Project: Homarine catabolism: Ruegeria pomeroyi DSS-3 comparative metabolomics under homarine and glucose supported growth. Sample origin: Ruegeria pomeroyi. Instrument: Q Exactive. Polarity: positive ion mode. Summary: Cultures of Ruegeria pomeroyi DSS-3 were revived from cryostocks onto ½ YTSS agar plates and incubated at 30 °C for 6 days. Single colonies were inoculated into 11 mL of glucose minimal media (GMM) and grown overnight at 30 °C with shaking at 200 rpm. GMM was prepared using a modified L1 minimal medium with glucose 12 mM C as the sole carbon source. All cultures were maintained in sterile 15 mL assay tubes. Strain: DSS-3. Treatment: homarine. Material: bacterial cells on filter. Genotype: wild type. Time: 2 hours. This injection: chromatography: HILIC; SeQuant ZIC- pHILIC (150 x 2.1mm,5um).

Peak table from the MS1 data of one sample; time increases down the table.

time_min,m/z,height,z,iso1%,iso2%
8.75,151.087,2.1e4,-,-,-
8.75,217.107,1.8e4,-,-,-
8.77,200.112,1.4e5,-,-,-
8.77,60.058,1.2e5,-,-,-
8.77,113.033,1.1e5,-,-,-
8.77,98.985,4.5e4,-,-,-
8.77,157.097,3.2e4,-,-,-
8.77,96.922,3.1e4,-,-,-
8.77,137.044,2.5e4,-,-,-
8.77,159.113,2.4e4,-,-,-
8.77,65.027,1.8e4,-,-,-
8.78,112.076,2.2e4,-,-,-
8.78,475.297,2.2e4,-,-,-
8.78,284.295,2.2e4,-,-,-
8.78,286.249,1.6e4,-,-,-
8.80,156.038,1.1e5,-,-,-
8.80,196.081,7.8e4,-,-,-
8.80,104.037,2.5e4,-,-,-
8.80,188.128,2.4e4,-,-,-
8.80,243.207,2.3e4,-,-,-
8.80,110.060,2.0e4,-,-,-
8.80,366.142,1.7e4,-,-,-
8.81,339.345,1.3e5,-,-,-
8.81,279.159,3.4e4,-,-,-
8.81,226.107,3.3e4,-,-,-
8.81,140.011,2.6e4,-,-,-
8.81,167.163,2.4e4,-,-,-
8.81,149.060,2.1e4,-,-,-
8.81,384.358,1.9e4,-,-,-
8.83,100.076,1.5e5,-,-,-
8.83,262.148,6.9e4,-,-,-
8.83,442.181,5.5e4,1,41,-
8.83,106.053,2.8e4,-,-,-
8.83,226.780,2.1e4,-,-,-
8.83,493.328,1.9e4,-,-,-
8.83,185.076,1.7e4,-,-,-
8.84,295.129,1.8e5,1,16,-
8.84,81.135,2.3e4,-,-,-
8.84,152.071,2.1e4,-,-,-
8.84,209.154,2.0e4,-,-,-
8.84,169.072,2.0e4,-,-,-
8.84,167.107,1.8e4,-,-,-
8.86,200.008,2.1e4,-,-,-
8.86,172.153,1.8e4,-,-,-
8.86,206.102,1.7e4,-,-,-
8.86,89.060,1.7e4,-,-,-
8.86,420.332,1.7e4,-,-,-
8.87,127.050,2.7e4,-,-,-
8.87,199.181,2.3e4,-,-,-
8.89,81.045,1.0e5,-,-,-
8.89,171.138,2.6e4,-,-,-
8.89,151.087,1.8e4,-,-,-
8.91,129.102,3.8e4,-,-,-
8.91,391.961,3.2e4,-,-,-
8.91,142.079,2.1e4,-,-,-
8.92,148.097,7.5e4,-,-,-
8.94,160.097,5.5e4,-,-,-
8.94,164.136,2.0e4,-,-,-
8.94,400.244,1.7e4,-,-,-
8.95,278.211,1.9e4,-,-,-
8.97,98.091,2.0e4,-,-,-
8.97,133.076,1.7e4,-,-,-
8.98,127.073,6.2e4,-,-,-
8.98,188.092,1.7e4,-,-,-
9.00,102.055,2.3e4,-,-,-
9.00,275.175,1.6e4,-,-,-
9.01,313.983,5.8e4,-,-,-
9.01,680.480,1.7e4,-,-,-
9.03,128.144,4.1e4,-,-,-
9.03,107.071,3.0e4,-,-,-
9.03,166.073,2.3e4,-,-,-
9.05,154.044,2.0e4,-,-,-
9.06,712.033,1.7e4,-,-,-
9.08,333.169,2.1e4,-,-,-
9.09,131.163,1.1e5,-,-,-
9.09,345.003,2.0e4,-,-,-
9.09,237.196,1.9e4,-,-,-
9.11,112.062,4.9e4,-,-,-
9.11,164.136,2.2e4,-,-,-
9.11,120.056,2.0e4,-,-,-
9.14,119.069,5.2e4,-,-,-
9.14,153.074,2.7e4,-,-,-
9.14,88.064,1.8e4,-,-,-
9.14,65.027,1.7e4,-,-,-
9.15,198.124,2.8e4,-,-,-
9.15,107.061,2.8e4,-,-,-
9.15,85.048,2.3e4,-,-,-
9.15,95.019,2.2e4,-,-,-
9.15,141.066,2.1e4,-,-,-
9.15,821.069,1.9e4,-,-,-
9.15,524.559,1.8e4,-,-,-
9.17,260.106,8.1e4,-,-,-
9.17,224.128,4.7e4,-,-,-
9.17,181.999,2.4e4,-,-,-
9.17,129.066,2.2e4,-,-,-
9.18,610.056,2.3e4,-,-,-
9.18,217.089,2.3e4,-,-,-
9.20,94.066,4.5e4,-,-,-
9.20,243.207,2.7e4,-,-,-
9.21,526.556,1.9e4,-,-,-
